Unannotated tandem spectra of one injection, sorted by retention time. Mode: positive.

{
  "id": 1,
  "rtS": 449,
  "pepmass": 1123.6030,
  "moz": [229.1160,295.1618,314.1805,344.1795,345.1830,392.2195,393.2240,454.2225,455.2226,455.2641,472.2375,511.2891,512.2928,539.2849,540.2856,541.2866,583.3201,584.3210,652.3702,653.3721,780.4305,781.4329],
  "I": [97,453,136,765,167,454,112,111,100,161,284,265,121,999,368,110,458,211,834,270,237,167]
}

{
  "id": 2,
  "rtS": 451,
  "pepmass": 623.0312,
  "moz": [204.9706,229.1534,269.9380,289.9444,329.9596,331.9517,332.9402,351.9590,353.9544,373.9640,393.9727,413.9753,415.9720,455.9903,457.9837,475.9911,477.9907,478.9785,540.0082,541.0106,558.0150,623.0303],
  "I": [44,78,50,50,61,82,47,87,57,51,204,172,159,166,61,260,418,81,898,164,355,999]
}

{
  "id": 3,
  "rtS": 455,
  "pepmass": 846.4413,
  "moz": [119.0839,120.0879,135.0781,147.0646,281.1391,415.2107,416.2108,437.1927,438.1950],
  "I": [300,35,130,35,120,262,61,999,36]
}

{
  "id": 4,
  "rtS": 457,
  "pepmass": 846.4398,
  "moz": [119.0829,135.0629,215.1346,217.1282,226.1148,229.0980,229.1535,230.1176,244.1274,245.1107,264.1367,281.1384,304.1288,327.1385,415.2094,416.2126,433.2305,437.1934,438.1927,473.2645,507.1994,844.3632],
  "I": [101,41,42,72,46,43,88,40,77,115,45,42,55,49,91,41,46,999,73,37,40,39]
}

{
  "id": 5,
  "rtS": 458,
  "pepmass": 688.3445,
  "moz": [116.0714,136.0729,159.0928,164.9314,183.1476,184.1512,188.0678,203.1010,211.1431,212.1457,229.1545,244.1302,268.0710,269.0868,326.2085,327.2130,335.1492,336.1513,363.1439,364.1512,437.1930,460.1964],
  "I": [40,39,37,33,768,82,33,39,658,152,232,65,440,46,211,57,999,198,785,158,76,48]
}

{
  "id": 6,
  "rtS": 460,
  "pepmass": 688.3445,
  "moz": [116.0677,183.1485,184.1479,187.1082,211.1437,212.1473,217.0786,229.1528,230.1590,244.1243,245.1124,268.0709,269.0725,284.1298,326.2057,335.1492,336.1508,337.1603,363.1440,364.1467,365.1524,460.1968],
  "I": [53,939,62,41,838,95,29,127,46,33,37,356,104,32,233,999,289,40,677,184,31,132]
}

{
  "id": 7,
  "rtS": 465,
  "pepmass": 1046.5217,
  "moz": [116.0695,144.0679,192.0645,229.1510,244.1317,245.1173,274.0925,312.1834,325.1905,344.1849,386.1443,387.1727,409.2538,440.2368,583.3309,630.3072,638.3454,680.2921,818.3536,827.4140,1023.0288,1046.5168],
  "I": [42,49,41,91,48,109,39,49,42,118,39,40,55,48,64,49,41,58,45,45,50,999]
}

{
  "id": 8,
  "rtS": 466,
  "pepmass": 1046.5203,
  "moz": [204.0807,229.1515,244.1247,245.1133,261.1171,302.1726,308.2051,342.1851,344.1838,345.1855,365.2226,395.1349,571.2535,584.2718,584.3217,652.3769,723.3481,849.4119,879.2777,916.3608,1032.5752,1046.5188],
  "I": [44,108,41,159,35,38,33,40,108,40,34,38,36,39,39,44,51,54,35,37,35,999]
}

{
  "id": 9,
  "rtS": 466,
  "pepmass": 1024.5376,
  "moz": [229.1525,244.1287,245.1124,246.1150,295.1632,296.1667,314.1847,355.1650,373.1755,392.2151,393.2199,427.2732,455.2602,511.2896,512.2977,539.2858,540.2877,583.3197,584.3344,652.3715,653.3687,780.4225],
  "I": [100,103,721,142,726,185,133,173,166,753,201,107,198,327,116,999,304,310,201,605,199,201]
}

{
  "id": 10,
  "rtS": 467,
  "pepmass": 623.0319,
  "moz": [125.9906,204.9747,229.1541,287.9455,289.9414,311.9435,331.9525,351.9581,353.9491,373.9660,393.9696,395.9711,413.9747,415.9710,455.9893,457.9848,475.9938,477.9888,540.0082,541.0089,558.0150,623.0309],
  "I": [50,49,69,54,71,50,130,74,44,44,247,66,103,160,260,79,288,471,999,137,361,917]
}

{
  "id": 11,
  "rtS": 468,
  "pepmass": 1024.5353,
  "moz": [148.0596,245.1118,246.1125,295.1633,296.1668,314.1837,342.1781,355.1721,373.1710,392.2182,393.2168,455.2682,511.2907,512.2905,539.2863,540.2890,583.3248,584.3267,652.3704,653.3776,780.4260,827.4293],
  "I": [96,598,89,708,143,210,130,127,270,766,213,146,269,163,999,339,561,267,704,292,196,91]
}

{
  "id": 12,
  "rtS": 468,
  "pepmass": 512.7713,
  "moz": [120.0797,170.1205,195.1166,217.1306,229.1508,244.1277,245.1120,246.1168,283.1264,284.1377,295.1626,296.1727,342.1748,358.2091,375.2406,392.2159,427.2739,455.2542,472.2978,486.2726,510.2507,511.2151],
  "I": [107,109,62,170,95,65,999,99,154,71,391,81,113,138,80,116,94,88,80,80,94,69]
}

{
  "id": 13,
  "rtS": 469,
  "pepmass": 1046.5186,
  "moz": [183.1484,229.1544,244.1214,245.1143,246.1120,316.1801,326.2089,344.1825,358.1846,413.1488,477.2518,503.2130,527.2725,528.2306,583.3240,584.3318,681.8744,849.3997,864.4094,917.4749,1044.5101,1046.5203],
  "I": [13,21,24,55,25,13,14,46,13,14,17,15,20,17,23,23,12,21,13,17,13,999]
}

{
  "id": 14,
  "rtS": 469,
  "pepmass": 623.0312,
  "moz": [229.1513,311.9445,329.9549,331.9520,333.9500,351.9592,353.9573,393.9697,395.9581,413.9727,415.9686,455.9820,457.9835,475.9913,477.0079,477.9902,478.9792,540.0065,541.0129,558.0173,623.0325],
  "I": [53,32,34,110,42,80,37,151,45,95,126,147,50,199,31,346,41,969,98,295,999]
}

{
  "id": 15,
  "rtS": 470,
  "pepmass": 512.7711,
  "moz": [120.0758,207.1116,209.0894,217.1326,229.1488,233.1646,245.1129,246.1151,247.1235,283.1282,295.1644,314.1845,342.1786,355.1588,358.2096,392.2178,427.2679,455.2666,456.2672,472.2887,486.2729,487.2722],
  "I": [92,83,95,199,72,88,999,118,75,195,408,93,269,78,196,152,83,148,88,151,108,81]
}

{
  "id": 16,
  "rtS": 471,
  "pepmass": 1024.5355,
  "moz": [209.0888,245.1125,295.1651,296.1689,314.1833,342.1801,355.1605,356.1502,373.1707,392.2178,393.2220,455.2672,511.2910,512.2901,539.2839,540.2873,583.3250,584.3262,652.3693,653.3748,780.4327,827.4287],
  "I": [104,680,879,130,213,146,183,157,195,869,249,153,385,109,999,323,571,220,701,303,221,102]
}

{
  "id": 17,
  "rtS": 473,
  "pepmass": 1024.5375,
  "moz": [245.1125,295.1645,296.1677,314.1843,342.1786,355.1608,356.1438,373.1705,392.2169,393.2197,455.2651,486.2640,511.2899,512.2997,539.2853,540.2875,583.3231,584.3253,652.3704,653.3745,780.4241,781.4338],
  "I": [489,539,109,172,130,205,104,221,739,184,117,120,368,74,999,290,479,228,592,206,142,109]
}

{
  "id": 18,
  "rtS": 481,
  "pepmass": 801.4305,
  "moz": [119.0504,183.1472,184.1501,211.1428,226.1195,229.1547,230.1123,230.1552,244.1319,245.1102,245.1345,264.1512,268.0662,326.1787,335.1489,344.0891,352.1611,354.1188,363.1442,364.1433,439.2944,460.1955],
  "I": [36,201,76,93,79,999,51,73,73,68,45,46,110,39,337,45,35,42,491,67,71,122]
}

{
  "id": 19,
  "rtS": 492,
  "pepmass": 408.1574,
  "moz": [98.9864,111.0229,120.0823,130.0573,169.0769,170.0602,171.0664,182.1327,185.0705,193.1234,197.1198,207.1125,215.0769,247.0843,255.1156,266.1237,274.1357,277.1369,286.1084,361.1630,361.2090,363.2007],
  "I": [64,44,49,72,58,999,102,42,66,46,47,55,144,51,45,72,51,46,45,55,44,46]
}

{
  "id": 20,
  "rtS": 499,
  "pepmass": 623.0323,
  "moz": [168.0006,269.9347,287.9476,289.9430,291.9385,309.9514,331.9545,351.9583,353.9521,393.9697,395.9617,413.9757,415.9702,455.9864,457.9826,475.9914,477.9890,496.0016,540.0068,541.0057,558.0150,623.0288],
  "I": [58,59,49,64,57,44,141,124,91,210,67,127,123,262,61,262,381,49,923,109,334,999]
}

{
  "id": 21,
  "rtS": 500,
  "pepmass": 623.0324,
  "moz": [204.9685,229.1550,287.9446,289.9428,290.9273,291.9366,311.9499,331.9555,351.9597,352.9438,393.9690,395.9671,413.9753,415.9726,455.9900,457.9890,475.9953,477.9930,540.0048,541.0097,558.0192,623.0314],
  "I": [58,64,66,107,61,66,65,143,128,60,248,70,129,143,194,82,258,303,999,146,303,961]
}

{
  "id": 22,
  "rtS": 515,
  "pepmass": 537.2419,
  "moz": [148.0245,155.0765,170.0644,176.0779,188.1362,189.1385,199.0210,200.0215,221.0882,231.1261,282.2814,300.3138,311.1556,321.0873,321.1306,322.1282,323.1013,368.1310,369.1300,443.2385,490.2298,537.2391],
  "I": [62,64,64,70,70,64,999,120,73,82,267,73,71,143,670,197,85,552,84,329,136,178]
}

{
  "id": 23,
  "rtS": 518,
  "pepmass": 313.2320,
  "moz": [107.0854,167.0562,181.0744,182.0797,185.0709,186.0741,195.0533,213.0640,214.0659,219.0954,225.1066,248.1200,256.1211,266.0928,266.1263,267.1323],
  "I": [53,257,78,95,999,182,80,653,130,82,54,112,67,103,863,230]
}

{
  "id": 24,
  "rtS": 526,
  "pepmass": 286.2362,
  "moz": [110.0677,117.0675,121.0130,121.0949,132.0993,137.0043,153.0063,155.0155,156.9997,171.0136,172.0129,173.0075,173.1254,187.0027,191.1727,195.1554,203.0873,213.1467,223.1528,234.8821,237.0948,284.3020],
  "I": [74,45,71,54,83,119,38,304,39,999,122,73,39,40,47,40,55,47,140,39,49,46]
}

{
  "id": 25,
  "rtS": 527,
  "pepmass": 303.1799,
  "moz": [121.0129,137.0091,153.0032,153.0572,155.0189,156.0174,157.0042,161.0244,171.0125,172.0071,190.1215,221.1014,237.0954,244.0594,259.1386,303.1778],
  "I": [176,96,98,53,230,140,70,59,999,53,52,122,353,52,59,131]
}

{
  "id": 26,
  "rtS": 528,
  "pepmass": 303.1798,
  "moz": [104.0532,121.0101,136.9992,153.0031,155.0185,156.9946,157.0241,171.0120,172.0140,173.0102,189.0160,192.0142,201.1052,205.9297,221.1019,230.0900,237.0938,303.1787],
  "I": [57,83,61,140,481,91,45,999,109,114,52,52,51,42,97,49,297,101]
}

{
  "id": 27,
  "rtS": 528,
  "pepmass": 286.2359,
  "moz": [121.0127,132.0565,132.0992,137.0070,139.0189,141.0097,153.0028,155.0178,156.0136,157.0165,171.0126,172.0090,173.0100,173.1304,174.0000,181.0344,187.0544,189.0094,199.1072,221.1012,223.1523,239.1024],
  "I": [107,32,90,44,40,30,62,226,88,57,999,54,108,45,30,33,51,31,30,87,34,42]
}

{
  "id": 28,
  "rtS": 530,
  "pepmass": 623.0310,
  "moz": [229.1513,269.9335,289.9416,291.9390,331.9529,332.9455,351.9553,352.9506,354.9382,393.9708,413.9819,415.9707,455.9912,457.9806,475.9933,477.9894,478.9826,494.0075,540.0060,541.0065,558.0146,623.0320],
  "I": [47,51,66,43,97,37,64,45,38,208,143,136,123,44,193,429,56,54,841,109,276,999]
}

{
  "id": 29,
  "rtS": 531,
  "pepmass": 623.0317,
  "moz": [245.9357,274.9331,289.9374,291.9329,329.9593,331.9576,351.9613,353.9504,393.9705,395.9642,413.9708,415.9717,455.9886,457.9807,475.9949,477.9864,478.9894,540.0054,541.0125,558.0168,559.0178,623.0314],
  "I": [56,55,64,61,63,95,109,61,248,67,118,174,157,87,211,397,64,908,188,303,58,999]
}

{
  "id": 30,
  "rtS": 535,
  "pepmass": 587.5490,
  "moz": [103.1192,162.0942,170.0624,172.0858,184.0704,221.1688,224.0606,230.1171,250.1110,269.1168,304.1709,362.1486,369.1569,386.2153,414.1633,442.1373,469.2965,587.5486],
  "I": [56,57,58,45,85,50,48,57,58,69,41,47,76,47,48,44,42,999]
}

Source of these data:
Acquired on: maXis
Preparation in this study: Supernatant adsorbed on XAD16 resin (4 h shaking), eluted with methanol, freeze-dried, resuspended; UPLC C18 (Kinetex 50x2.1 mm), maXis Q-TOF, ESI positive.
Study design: Cutibacterium acnes and Staphylococcus aureus were grown alone and together in BHI liquid medium under anaerobic conditions for 3-5 days. Culture supernatants were extracted with XAD16 resin to compare the metabolites of monocultures and cocultures. Medium blanks, solvent blanks and a standard mix were also run.
Method: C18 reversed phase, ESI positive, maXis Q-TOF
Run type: medium control
Medium: BHI liquid medium
Project: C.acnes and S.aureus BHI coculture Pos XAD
